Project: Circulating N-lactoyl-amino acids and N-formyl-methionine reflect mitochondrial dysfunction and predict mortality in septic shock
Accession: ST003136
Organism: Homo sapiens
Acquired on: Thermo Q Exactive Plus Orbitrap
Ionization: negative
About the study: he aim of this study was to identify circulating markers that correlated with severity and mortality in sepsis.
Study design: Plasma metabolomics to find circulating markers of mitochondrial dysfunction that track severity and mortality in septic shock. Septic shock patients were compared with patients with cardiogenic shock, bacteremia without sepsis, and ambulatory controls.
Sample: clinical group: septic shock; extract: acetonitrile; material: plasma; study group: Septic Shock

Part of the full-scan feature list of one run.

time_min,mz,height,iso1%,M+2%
2.50,249.063,5.6e4,-,-
2.50,196.038,3.5e4,-,-
2.52,145.051,4.4e5,-,-
2.52,99.007,2.4e5,-,-
2.52,181.009,1.6e5,-,-
2.52,204.971,1.5e5,-,-
2.52,476.278,1.1e5,-,-
2.52,224.056,7.1e4,-,-
2.52,198.992,7.1e4,-,-
2.52,182.989,7.0e4,-,-
2.52,156.001,6.5e4,-,-
2.52,188.939,6.4e4,-,-
2.52,213.070,5.8e4,-,-
2.52,208.935,5.5e4,-,-
2.52,657.332,5.5e4,-,-
2.52,405.119,5.3e4,-,-
2.52,220.945,5.3e4,-,-
2.52,270.943,4.9e4,-,-
2.52,166.039,4.7e4,-,-
2.52,204.913,4.7e4,-,-
2.52,123.045,4.4e4,-,-
2.52,140.010,3.8e4,-,-
2.52,159.010,3.7e4,-,-
2.54,145.087,6.4e5,8,-
2.54,192.067,5.4e5,10,-
2.54,129.056,5.3e5,-,-
2.54,113.024,4.6e5,-,-
2.54,227.067,3.0e5,-,-
2.54,512.269,2.8e5,39,-
2.54,176.984,2.6e5,-,-
2.54,287.612,2.3e5,32,-
2.54,175.098,2.1e5,-,-
2.54,85.066,1.8e5,-,-
2.54,452.279,1.7e5,25,-
2.54,319.140,1.5e5,-,-
2.54,195.066,1.3e5,-,-
2.54,134.973,1.3e5,-,-
2.54,287.089,1.1e5,-,-
2.54,256.629,8.4e4,-,-
2.54,182.032,8.1e4,-,-
2.54,231.160,7.9e4,-,-
2.54,469.227,7.8e4,-,-
2.54,198.966,7.5e4,-,-
2.54,187.061,7.5e4,-,-
2.54,156.955,7.2e4,-,-
2.54,359.223,7.2e4,-,-
2.54,179.035,7.1e4,-,-
2.54,163.043,7.0e4,-,-
2.54,185.046,6.8e4,-,-
2.54,180.067,6.5e4,-,-
2.54,444.276,5.6e4,-,-
2.54,227.093,5.5e4,-,-
2.54,269.140,5.4e4,-,-
2.54,337.119,5.0e4,-,-
2.54,319.191,4.3e4,-,-
2.54,395.208,4.0e4,-,-
2.54,169.051,4.0e4,-,-
2.54,283.167,4.0e4,-,-
2.54,139.040,3.6e4,-,-
2.54,172.062,3.4e4,-,-
2.54,126.056,3.3e4,-,-
2.56,328.162,8.2e5,43,-
2.56,76.970,5.6e5,-,-
2.56,268.029,4.7e5,12,-
2.56,103.015,4.3e5,-,-
2.56,196.994,4.0e5,-,-
2.56,229.145,3.5e5,15,-
2.56,209.046,3.4e5,10,-
2.56,154.947,3.2e5,-,-
2.56,92.035,3.0e5,-,-
2.56,343.140,2.5e5,21,-
2.56,173.957,2.4e5,-,-
2.56,213.086,2.3e5,-,-
2.56,254.623,2.3e5,35,-
2.56,95.980,2.0e5,-,-
2.56,117.929,1.8e5,-,-
2.56,227.129,1.7e5,-,-
2.56,232.980,1.5e5,-,-
2.56,174.955,1.5e5,-,-
2.56,143.071,1.3e5,-,-
2.56,232.925,1.3e5,-,-
2.56,309.207,1.3e5,-,-
2.56,106.059,1.1e5,-,-
2.56,181.087,1.1e5,-,-
2.56,536.266,1.0e5,35,-
2.56,254.961,1.0e5,-,-
2.56,295.112,9.9e4,-,-
2.56,181.051,9.6e4,-,-
2.56,141.019,9.2e4,-,-
2.56,169.087,9.1e4,-,-
2.56,317.114,8.8e4,-,-
2.56,166.984,8.6e4,-,-
2.56,195.114,8.4e4,-,-
2.56,469.171,8.0e4,-,-
2.56,465.322,7.6e4,-,-
2.56,102.020,7.1e4,-,-
2.56,112.040,7.0e4,-,-
2.56,176.035,7.0e4,-,-
2.56,175.985,6.8e4,-,-
2.56,187.098,6.5e4,-,-
2.56,120.017,6.4e4,-,-
2.56,223.020,6.1e4,-,-
2.56,186.077,5.6e4,-,-
2.56,144.067,5.5e4,-,-
2.56,344.157,5.2e4,-,-
2.56,184.000,5.1e4,-,-
2.56,141.056,5.1e4,-,-
2.56,475.162,5.0e4,-,-
2.56,307.191,4.9e4,-,-
2.56,136.991,4.8e4,-,-
2.56,311.071,4.7e4,-,-
2.56,276.107,4.2e4,-,-
2.56,242.104,4.1e4,-,-
2.56,213.079,4.0e4,-,-
2.56,153.056,4.0e4,-,-
2.56,137.072,3.9e4,-,-
2.56,194.940,3.9e4,-,-
2.56,241.217,3.7e4,-,-
2.56,122.036,3.4e4,-,-
2.56,600.229,3.0e4,-,-
2.59,446.291,8.4e5,27,-
2.59,103.004,8.0e5,-,-
2.59,283.192,5.1e5,22,-
2.59,127.999,4.9e5,-,-
2.59,157.087,4.6e5,10,-
2.59,206.082,4.3e5,16,-
2.59,201.113,3.8e5,13,17
2.59,265.145,3.4e5,22,-
2.59,293.176,2.3e5,20,-
2.59,421.206,2.0e5,26,-
2.59,170.082,1.7e5,-,-
2.59,157.051,1.6e5,-,-
2.59,96.978,1.5e5,-,-
2.59,448.282,1.5e5,-,-
2.59,179.038,1.5e5,-,-
2.59,88.004,1.5e5,-,-
2.59,341.124,1.3e5,-,-
2.59,656.273,1.3e5,39,-
2.59,182.028,1.2e5,-,-
2.59,199.098,1.2e5,-,-
2.59,315.136,1.1e5,-,-
2.59,336.160,1.1e5,55,-
2.59,159.066,9.9e4,-,-
2.59,343.213,9.8e4,-,-
2.59,172.098,9.4e4,-,-
2.59,265.108,9.1e4,-,-
2.59,97.030,8.9e4,-,-
2.59,246.981,8.6e4,-,-
2.59,158.950,8.4e4,-,-
2.59,208.061,8.2e4,-,-
2.59,729.842,8.0e4,-,-
2.59,471.242,7.8e4,-,-
2.59,201.077,7.5e4,-,-
2.59,200.986,7.4e4,-,-
2.59,199.007,7.3e4,-,-
2.59,273.171,6.9e4,-,-
2.59,499.292,6.8e4,-,-
2.59,291.125,6.7e4,-,-
2.59,598.267,6.0e4,-,-
2.59,349.168,5.5e4,-,-
2.59,112.999,5.1e4,-,-
2.59,133.014,4.6e4,-,-
2.59,245.103,4.4e4,-,-
2.59,96.985,4.4e4,-,-
2.59,215.092,4.4e4,-,-
2.59,297.207,4.2e4,-,-
2.59,196.025,3.9e4,-,-
2.59,298.128,3.6e4,-,-
2.59,197.994,3.4e4,-,-
2.59,486.263,3.3e4,-,-
2.61,202.109,5.9e5,11,-
2.61,203.129,4.1e5,13,-
2.61,269.151,3.5e5,-,-
2.61,530.310,3.4e5,30,-
2.61,389.091,3.3e5,22,-
2.61,166.051,2.5e5,-,-
2.61,295.028,1.5e5,-,-
2.61,179.071,1.4e5,-,-
2.61,462.286,1.2e5,-,-
2.61,317.124,1.1e5,-,-
2.61,217.145,1.1e5,-,-
2.61,289.617,1.0e5,43,-
2.61,100.988,1.0e5,-,-
2.61,230.013,1.0e5,-,-
2.61,86.981,9.5e4,-,-
2.61,180.034,8.9e4,-,-
2.61,305.161,8.7e4,-,-
2.61,552.293,8.1e4,-,-
2.61,185.082,8.0e4,-,-
2.61,197.093,7.9e4,-,-
2.61,497.276,7.5e4,-,-
2.61,112.079,7.0e4,-,-
2.61,167.035,6.7e4,-,-
2.61,330.114,5.9e4,-,-
2.61,135.030,5.2e4,-,-
2.61,253.108,5.0e4,-,-
2.61,243.160,4.6e4,-,-
2.61,441.250,4.5e4,-,-
2.61,297.171,4.3e4,-,-
2.61,510.253,4.0e4,-,-
